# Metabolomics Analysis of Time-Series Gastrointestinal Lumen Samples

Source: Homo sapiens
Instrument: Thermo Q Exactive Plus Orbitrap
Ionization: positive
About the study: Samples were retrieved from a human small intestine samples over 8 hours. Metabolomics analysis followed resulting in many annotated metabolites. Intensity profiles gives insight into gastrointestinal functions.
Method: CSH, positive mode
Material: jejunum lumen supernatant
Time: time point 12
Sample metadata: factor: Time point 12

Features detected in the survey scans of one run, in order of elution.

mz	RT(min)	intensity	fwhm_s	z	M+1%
319.3372	3.80	2.2e5	3	-	-
214.0648	3.80	1.9e5	2	-	-
159.0273	3.80	1.2e5	22	-	-
781.5792	3.81	1.1e6	3	1	51
764.5524	3.81	7.1e5	3	1	44
808.5166	3.81	3.3e5	3	1	45
786.5343	3.81	3.0e5	3	1	55
213.2282	3.81	1.4e5	5	-	-
302.1416	3.81	1.3e5	6	-	-
449.3393	3.82	2.6e5	10	1	32
746.5419	3.82	1.8e5	3	-	-
464.2846	3.82	1.7e5	3	-	-
740.5256	3.83	5.2e5	3	1	55
762.5071	3.83	1.4e5	2	-	-
429.2419	3.84	7.1e5	17	-	-
214.0333	3.84	6.7e5	18	-	-
283.2758	3.84	2.1e5	69	-	-
142.0044	3.85	3.7e5	21	-	-
992.7432	3.85	1.8e5	4	1	61
409.3304	3.85	1.7e5	3	-	-
214.1130	3.85	1.5e5	14	-	-
747.5912	3.86	3.0e5	3	1	44
803.5470	3.86	2.9e5	9	1	54
430.2451	3.87	2.2e5	13	-	-
997.6988	3.87	1.9e5	3	1	75
585.4150	3.87	1.7e5	3	-	-
398.8992	3.87	1.3e5	2	-	-
597.4145	3.87	1.2e5	2	-	-
547.4049	3.88	1.4e5	3	1	35
502.3463	3.88	3.0e5	3	1	33
589.4521	3.88	1.9e5	2	1	21
603.4680	3.88	1.5e5	2	-	-
198.1961	3.88	1.4e5	4	-	-
710.5384	3.90	2.2e5	5	1	46
278.8945	3.90	1.8e5	31	-	-
420.3206	3.91	3.4e5	11	-	-
466.8870	3.91	1.6e5	5	-	-
356.9108	3.91	3.1e5	32	-	-
442.3028	3.92	2.8e5	12	1	12
214.1488	3.93	6.6e5	5	-	-
214.1096	3.93	2.8e5	26	-	-
753.5806	3.93	1.9e5	3	1	46
362.9278	3.94	4.4e5	34	-	-
214.0677	3.94	1.6e5	6	-	-
419.3172	3.94	1.1e6	12	-	-
441.2992	3.94	8.9e5	12	-	-
506.4225	3.94	4.5e5	11	1	37
520.4382	3.94	3.1e5	10	1	29
198.1962	3.94	1.4e5	7	-	-
214.0339	3.95	5.8e5	3	-	-
192.1392	3.95	2.1e5	44	-	-
488.8745	3.95	1.5e5	19	-	-
656.5122	3.96	1.6e5	3	-	-
661.4675	3.97	2.3e5	4	1	47
218.9207	3.97	1.7e5	28	-	-
540.8918	3.97	1.8e5	29	-	-
608.8793	3.98	1.4e5	6	-	-
457.2732	3.99	1.3e5	9	-	-
746.5411	3.99	1.3e5	3	-	-
420.8867	4.00	2.3e5	31	-	-
937.5830	4.00	1.3e5	2	-	-
214.0306	4.01	5.0e5	3	-	-
214.1453	4.02	5.1e5	4	-	-
934.6450	4.03	9.6e5	3	1	68
955.5742	4.03	8.6e5	3	1	56
198.1967	4.03	1.4e5	6	-	-
962.6762	4.04	3.3e5	3	1	66
180.1602	4.04	1.3e5	7	-	-
736.5543	4.05	6.8e5	3	1	51
753.5807	4.05	3.1e5	3	1	57
758.5362	4.05	1.9e5	3	-	-
214.0344	4.06	6.4e5	6	-	-
729.5808	4.06	6.1e5	3	1	53
424.8984	4.06	2.3e5	25	-	-
196.1806	4.07	1.6e5	10	-	-
414.3027	4.07	1.3e5	4	-	-
488.4483	4.07	1.3e5	2	-	-
667.4181	4.07	1.3e5	2	-	-
599.4310	4.08	8.5e5	4	1	40
475.4643	4.09	6.7e5	3	1	42
433.4170	4.09	4.8e5	3	1	36
489.4799	4.09	4.7e5	3	1	41
142.0044	4.09	2.9e5	2	-	-
716.5709	4.09	2.7e5	3	1	39
714.5699	4.09	2.1e5	3	1	52
738.5548	4.09	1.6e5	5	-	-
796.5252	4.09	1.4e5	3	-	-
481.3787	4.10	5.1e5	3	1	33
504.4544	4.10	2.8e5	3	1	38
294.9402	4.10	1.8e5	35	-	-
214.1164	4.10	1.8e5	3	-	-
459.3966	4.10	1.3e5	2	-	-
441.3860	4.10	1.2e5	2	-	-
288.9233	4.11	5.0e5	50	-	-
369.3528	4.11	1.3e5	4	-	-
752.5262	4.11	3.3e5	4	1	46
367.3780	4.11	1.2e5	4	-	-
196.1808	4.13	1.5e5	14	-	-
346.8823	4.14	1.3e5	22	-	-
135.1021	4.17	5.7e5	4	-	-
